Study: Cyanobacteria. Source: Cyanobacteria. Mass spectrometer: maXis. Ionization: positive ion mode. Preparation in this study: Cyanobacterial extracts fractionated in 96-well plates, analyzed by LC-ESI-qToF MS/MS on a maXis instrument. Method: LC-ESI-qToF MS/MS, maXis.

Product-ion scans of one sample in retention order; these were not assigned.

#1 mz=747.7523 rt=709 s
m/z,height
149.093,10
313.275,15
491.346,9
494.556,8
497.300,11
693.349,10
709.378,100
710.380,37
711.377,41
712.383,7

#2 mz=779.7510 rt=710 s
m/z,height
313.273,32
497.308,100
498.309,36
500.389,20
507.819,18
523.325,58
524.325,54
557.421,23
762.625,17
777.550,21

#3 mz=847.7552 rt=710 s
m/z,height
523.311,21
779.562,100
780.567,64
781.565,14
830.168,12
843.587,17
844.089,41
844.601,20
845.559,12
845.641,13

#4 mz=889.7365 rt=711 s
m/z,height
226.948,7
430.916,7
497.308,8
556.859,7
689.522,9
753.544,100
754.550,36
755.552,10
887.566,7
887.661,9

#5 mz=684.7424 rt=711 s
m/z,height
179.142,14
183.173,22
251.160,93
435.349,17
439.375,100
440.380,28
461.356,15
467.366,22
489.350,61
617.510,13

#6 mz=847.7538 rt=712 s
m/z,height
226.949,16
375.236,7
404.251,7
497.305,8
523.314,15
779.559,100
780.562,30
781.567,13
844.094,19
844.590,11

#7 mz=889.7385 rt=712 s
m/z,height
434.894,10
494.564,12
497.307,16
753.547,100
754.551,44
755.554,24
870.565,10
887.558,10
887.622,12
887.681,12

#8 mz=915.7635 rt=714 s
m/z,height
497.299,10
565.251,12
566.899,9
753.556,10
779.561,100
779.664,10
780.566,43
781.563,28
911.727,10
913.709,11

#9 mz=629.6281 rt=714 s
m/z,height
122.094,63
226.952,100
362.924,62
430.909,52
498.899,50
561.395,54
626.424,58
626.680,65
627.403,90
627.463,75

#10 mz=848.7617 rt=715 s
m/z,height
146.119,10
226.950,17
497.303,8
523.324,8
673.364,6
779.562,100
780.565,49
781.560,20
782.577,10
801.532,13

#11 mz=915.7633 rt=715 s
m/z,height
226.952,9
361.207,10
497.303,16
580.251,11
609.263,11
639.278,10
640.303,11
779.563,100
780.560,45
913.723,10

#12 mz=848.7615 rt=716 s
m/z,height
198.982,9
226.951,28
371.167,11
497.312,20
523.314,9
532.869,9
779.564,100
780.570,86
781.563,23
801.551,9
